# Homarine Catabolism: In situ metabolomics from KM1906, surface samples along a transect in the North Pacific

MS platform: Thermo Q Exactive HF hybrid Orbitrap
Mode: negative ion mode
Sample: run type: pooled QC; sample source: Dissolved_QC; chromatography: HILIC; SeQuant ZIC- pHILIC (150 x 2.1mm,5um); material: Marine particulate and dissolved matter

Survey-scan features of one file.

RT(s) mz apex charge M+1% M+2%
666 256.903 4.8e4 - - -
667 233.924 3.0e5 - - -
667 96.984 2.1e5 - - -
667 356.863 7.1e4 - - -
668 135.944 2.5e5 - - -
668 150.938 1.3e5 - - -
668 334.881 8.3e4 - - -
668 272.884 5.8e4 - - -
669 370.869 1.6e5 - - -
669 136.936 7.6e4 - - -
670 190.930 6.3e4 - - -
670 146.024 5.3e4 - - -
671 234.922 2.1e5 - - -
671 140.965 3.7e4 - - -
672 163.062 3.0e5 - - -
672 120.056 3.0e5 - - -
672 122.035 2.8e5 - - -
672 121.051 2.6e5 - - -
672 82.029 2.5e5 - - -
672 131.036 2.5e5 - - -
672 111.055 2.3e5 - - -
672 134.035 2.3e5 - - -
672 81.045 2.2e5 - - -
672 150.067 2.1e5 - - -
672 171.067 2.1e5 - - -
672 105.045 2.1e5 - - -
672 82.040 2.1e5 - - -
672 216.922 2.0e5 - - -
672 133.051 2.0e5 - - -
672 118.040 2.0e5 - - -
672 110.035 1.9e5 - - -
672 159.067 1.9e5 - - -
672 123.056 1.8e5 - - -
672 186.078 1.8e5 - - -
672 175.062 1.8e5 - - -
672 147.067 1.7e5 - - -
672 162.067 1.7e5 - - -
672 130.040 1.7e5 - - -
672 157.051 1.6e5 - - -
672 95.024 1.5e5 - - -
672 177.078 1.4e5 - - -
672 65.997 1.4e5 - - -
672 137.035 1.1e5 - - -
672 161.045 1.1e5 - - -
672 124.051 1.0e5 - - -
672 125.035 1.0e5 - - -
672 187.062 1.0e5 - - -
672 114.019 9.9e4 - - -
672 93.008 9.7e4 - - -
672 111.019 9.3e4 - - -
672 144.056 9.0e4 - - -
672 171.139 8.6e4 - - -
672 99.019 7.7e4 - - -
672 146.035 5.2e4 - - -
672 286.912 4.8e4 - - -
672 256.915 1.3e5 - - -
672 212.133 1.0e5 - - -
672 184.938 6.4e4 - - -
672 394.859 5.1e4 - - -
672 414.878 5.0e4 - - -
673 144.975 1.5e5 - - -
673 222.927 8.8e4 - - -
673 406.869 8.7e4 - - -
673 152.035 6.7e4 - - -
673 249.970 6.3e4 - - -
673 206.163 5.7e4 - - -
673 74.992 5.4e4 - - -
673 140.977 4.5e4 - - -
674 227.297 9.9e4 - - -
674 74.024 6.5e4 - - -
675 322.887 1.4e5 - - -
675 316.880 6.1e4 - - -
676 164.035 4.9e4 - - -
677 212.236 1.8e5 - - -
677 195.906 8.3e4 - - -
677 95.028 6.7e4 - - -
677 116.961 5.2e4 - - -
678 256.237 7.9e4 - - -
678 173.961 6.4e4 - - -
678 61.970 6.1e4 - - -
679 61.018 2.7e5 - - -
679 300.905 2.6e5 - - -
679 211.912 2.3e5 - - -
679 268.909 8.0e4 - - -
679 206.950 6.4e4 - - -
679 334.896 5.3e4 - - -
679 314.874 4.9e4 - - -
679 276.932 4.6e4 - - -
680 176.929 1.3e5 - - -
680 358.881 1.2e5 - - -
680 117.018 4.5e4 - - -
681 117.928 6.8e4 - - -
681 112.998 4.8e4 - - -
683 157.051 1.5e5 - - -
683 186.078 1.3e5 - - -
683 159.067 1.1e5 - - -
683 90.009 9.7e4 - - -
683 189.078 8.7e4 - - -
684 180.958 8.3e4 - - -
684 436.859 8.2e4 - - -
684 61.036 5.6e4 - - -
685 107.024 8.5e4 - - -
686 258.922 1.1e5 - - -
686 111.019 7.8e4 - - -
688 173.961 6.8e4 - - -
689 65.013 2.3e5 - - -
689 96.008 4.8e4 - - -
689 165.040 4.1e4 - - -
690 157.012 7.6e4 - - -
690 235.932 4.9e4 - - -
691 257.013 7.0e4 - - -
692 150.067 1.4e5 - - -
692 114.019 7.0e4 - - -
692 147.029 4.3e4 - - -
692 146.024 4.2e4 - - -
693 145.051 2.0e5 - - -
693 432.991 1.1e5 - - -
693 130.040 8.5e4 - - -
693 568.971 8.2e4 - - -
694 350.045 1.1e5 - - -
694 416.988 7.3e4 - - -
694 173.045 7.0e4 - - -
694 428.981 6.9e4 - - -
694 356.862 6.2e4 - - -
694 94.963 4.2e4 - - -
695 395.006 2.1e5 - - -
695 429.019 1.5e5 - - -
695 139.032 9.8e4 - - -
696 525.007 8.6e4 - - -
698 210.060 2.2e5 - - -
698 68.024 8.9e4 - - -
698 71.013 6.1e4 - - -
698 175.062 5.4e4 - - -
698 170.028 5.2e4 - - -
699 121.040 5.0e4 - - -
700 63.961 5.3e4 - - -
700 116.961 4.2e4 - - -
701 95.024 1.3e5 - - -
701 131.036 1.2e5 - - -
701 212.018 1.1e5 - - -
701 186.078 5.6e4 - - -
702 313.932 1.8e5 - - -
703 112.998 9.8e4 - - -
703 146.097 7.7e4 - - -
703 334.896 7.0e4 - - -
704 77.969 1.9e5 - - -
704 173.962 6.4e4 - - -
704 256.903 5.4e4 - - -
704 316.880 5.1e4 - - -
705 117.018 5.8e4 - - -
706 87.008 7.2e4 - - -
706 143.071 4.2e4 - - -
706 145.983 3.9e4 - - -
707 204.913 9.4e4 - - -
707 99.044 4.3e4 - - -
708 61.115 2.0e5 - - -
708 212.874 9.6e4 - - -
708 354.867 9.3e4 - - -
709 171.067 1.2e5 - - -
709 196.936 1.1e5 - - -
709 222.927 8.9e4 - - -
709 137.035 5.3e4 - - -
709 172.007 5.0e4 - - -
710 132.056 3.0e5 - - -
710 145.051 2.8e5 - - -
710 92.024 2.4e5 - - -
710 81.045 1.7e5 - - -
710 148.051 1.7e5 - - -
710 163.062 1.6e5 - - -
710 82.040 1.6e5 - - -
710 104.034 1.2e5 - - -
710 131.036 1.0e5 - - -
710 111.055 1.0e5 - - -
710 150.067 1.0e5 - - -
710 111.019 6.3e4 - - -
710 136.936 5.9e4 - - -
710 293.177 5.3e4 - - -
711 101.060 2.5e5 - - -
711 227.296 9.4e4 - - -
711 190.931 7.9e4 - - -
712 123.596 3.9e4 - - -
713 212.131 1.2e5 - - -
713 74.024 1.1e5 - - -
713 178.963 9.6e4 - - -
713 199.170 7.5e4 - - -
713 406.869 7.1e4 - - -
714 356.863 6.5e4 - - -
714 114.019 4.5e4 - - -
715 214.081 3.0e5 - - -
715 71.013 6.0e4 - - -
715 116.961 5.0e4 - - -
716 199.018 7.8e4 - - -
716 156.951 6.6e4 - - -
716 95.028 5.1e4 - - -
718 398.874 7.5e4 - - -
720 120.056 2.1e5 - - -
720 163.062 1.9e5 - - -
720 157.051 1.8e5 - - -
720 150.067 1.3e5 - - -
720 159.067 1.2e5 - - -
720 198.079 8.5e4 - - -
720 334.897 7.7e4 - - -
721 146.045 1.2e5 - - -
721 157.989 6.4e4 - - -
721 316.880 5.7e4 - - -
722 322.887 1.4e5 - - -
722 71.013 5.2e4 - - -
723 145.051 2.6e5 - - -
723 105.045 2.0e5 - - -
723 131.035 1.9e5 - - -
723 118.040 1.6e5 - - -
723 122.035 1.3e5 - - -
723 175.062 1.2e5 - - -
723 93.008 1.1e5 - - -
723 162.067 9.9e4 - - -
723 90.009 9.8e4 - - -
723 74.993 9.0e4 - - -
723 334.881 6.6e4 - - -
723 116.024 5.9e4 - - -
723 168.027 5.2e4 - - -
723 138.067 4.7e4 - - -
724 61.001 3.2e5 - - -
724 230.021 6.1e4 - - -
724 198.954 5.8e4 - - -
724 100.039 5.5e4 - - -
725 406.869 7.1e4 - - -
726 228.916 9.6e4 - - -
726 195.906 6.7e4 - - -
726 246.930 5.0e4 - - -
726 145.983 4.5e4 - - -
728 262.908 1.7e5 - - -
728 420.856 5.5e4 - - -
729 184.968 1.0e5 - - -
729 320.897 7.5e4 - - -
729 276.932 6.6e4 - - -
729 228.051 5.5e4 - - -
730 180.958 9.4e4 - - -
730 122.024 8.3e4 - - -
731 116.928 3.2e5 - - -
731 181.014 1.3e5 - - -
731 147.029 8.6e4 - - -
731 61.036 6.9e4 - - -
732 88.003 7.5e4 - - -
733 151.039 1.0e5 - - -
733 115.003 6.3e4 - - -
733 171.139 4.7e4 - - -
734 328.880 9.6e4 - - -
734 235.932 5.6e4 - - -
734 398.874 5.0e4 - - -
734 94.997 3.5e4 - - -
735 88.039 4.9e4 - - -
735 458.840 4.5e4 - - -
736 166.014 1.7e5 - - -
736 212.240 6.1e4 - - -
736 206.950 5.3e4 - - -
736 140.977 4.9e4 - - -
737 120.056 2.0e5 - - -
737 132.029 1.4e5 - - -
737 187.062 6.8e4 - - -
737 244.906 6.2e4 - - -
738 165.040 5.4e4 - - -
738 94.963 3.4e4 - - -
739 61.001 3.1e5 - - -
739 222.915 2.8e5 - - -
739 212.020 9.1e4 - - -
740 212.132 9.8e4 - - -
740 140.965 6.3e4 - - -
740 145.051 2.7e5 - - -
740 136.051 2.1e5 - - -
740 122.035 2.0e5 - - -
740 121.051 1.8e5 - - -
740 118.040 1.7e5 - - -
740 123.056 1.4e5 - - -
740 150.067 1.3e5 - - -
740 138.067 1.1e5 - - -
740 111.055 9.2e4 - - -
740 144.056 8.6e4 - - -
740 149.046 7.8e4 - - -
740 100.039 5.3e4 - - -
740 116.025 4.7e4 - - -
740 112.998 3.7e4 - - -
741 68.013 2.7e5 - - -
741 65.013 2.3e5 - - -
741 131.036 2.0e5 - - -
741 134.035 1.9e5 - - -
741 105.045 1.8e5 - - -
741 92.024 1.7e5 - - -
741 82.029 1.5e5 - - -
741 71.013 6.3e4 - - -
741 94.029 5.6e4 - - -
741 146.024 4.8e4 - - -
742 159.067 1.6e5 - - -
742 186.078 1.3e5 - - -
742 175.062 9.6e4 - - -
742 137.035 7.5e4 - - -
742 97.040 6.6e4 - - -
743 75.008 2.4e5 - - -
743 124.051 1.0e5 - - -
743 242.997 5.8e4 - - -
744 116.928 2.9e5 - - -
744 220.976 1.0e5 - - -
744 415.125 7.8e4 - - -
745 431.089 6.7e4 - - -
745 206.163 5.4e4 - - -
745 123.595 3.9e4 - - -
746 397.114 1.8e5 - - -
746 459.115 1.8e5 - - -
746 61.027 5.1e4 - - -
747 481.097 2.8e5 - - -
747 75.008 2.1e5 - - -
747 707.307 8.2e4 - - -
747 114.019 6.1e4 - - -
747 565.078 4.8e4 - - -
747 215.083 4.6e4 - - -
747 354.867 4.4e4 - - -
748 374.129 1.3e5 - - -
748 473.084 1.0e5 - - -
748 729.289 8.5e4 - - -
748 549.097 6.9e4 - - -
748 497.062 4.2e4 - - -
749 389.127 4.7e4 - - -
749 480.093 4.5e4 - - -
750 416.146 3.3e5 - - -
750 212.017 9.0e4 - - -
750 227.297 8.5e4 - - -
750 391.097 5.1e4 - - -
751 61.036 6.8e4 - - -
751 200.986 5.7e4 - - -
752 355.154 1.1e5 - - -
752 351.144 6.1e4 - - -
752 491.094 5.0e4 - - -
753 165.019 3.2e5 - - -
753 102.027 8.1e4 - - -
754 122.047 2.4e5 - - -
754 199.170 6.6e4 - - -
755 130.040 2.3e5 - - -
755 131.036 1.6e5 - - -
755 120.037 1.2e5 - - -
755 186.078 1.1e5 - - -
755 171.139 7.6e4 - - -
755 137.940 4.3e4 - - -
756 112.998 5.8e4 - - -
756 143.026 5.3e4 - - -
756 62.970 4.8e4 - - -
757 136.051 3.1e5 - - -
757 77.054 2.9e5 - - -
757 148.051 2.8e5 - - -
757 163.062 2.4e5 - - -
757 134.035 2.3e5 - - -
757 82.029 2.1e5 - - -
757 122.035 2.0e5 - - -
757 110.035 2.0e5 - - -
757 82.040 1.9e5 - - -
757 150.067 1.9e5 - - -
757 107.043 1.7e5 - - -
757 107.024 1.6e5 - - -
757 133.051 1.6e5 - - -
757 111.055 1.6e5 - - -
757 157.051 1.6e5 - - -
757 95.024 1.6e5 - - -
757 97.040 1.1e5 - - -
757 147.067 1.1e5 - - -
757 175.062 1.1e5 - - -
757 124.051 1.1e5 - - -
757 96.056 8.3e4 - - -
757 94.029 8.1e4 - - -
758 117.018 3.2e5 - - -
758 215.083 5.0e4 - - -
759 126.904 6.3e4 - - -
759 256.237 6.0e4 - - -
760 268.909 4.3e4 - - -
761 182.009 1.1e5 - - -
761 166.014 4.3e4 - - -
762 74.992 6.7e4 - - -
762 190.930 4.4e4 - - -
762 334.881 3.7e4 - - -
764 232.991 1.6e5 - - -
764 170.009 1.2e5 - - -
764 298.963 9.7e4 - - -
764 338.955 7.2e4 - - -
764 129.055 7.0e4 - - -
765 61.010 4.6e4 - - -
765 335.902 4.3e4 - - -
767 221.155 5.1e4 - - -
769 195.906 5.0e4 - - -
769 93.017 4.5e4 - - -
769 112.998 4.2e4 - - -
770 254.907 5.6e4 - - -
770 135.971 5.4e4 - - -
770 334.881 5.3e4 - - -
771 380.863 6.4e4 - - -
771 61.036 6.1e4 - - -
771 78.958 3.6e4 - - -
772 71.013 7.8e4 - - -
772 256.915 6.8e4 - - -
772 354.867 5.9e4 - - -
772 134.960 5.0e4 - - -
772 498.833 4.8e4 - - -
772 280.904 4.2e4 - - -
773 122.035 1.8e5 - - -
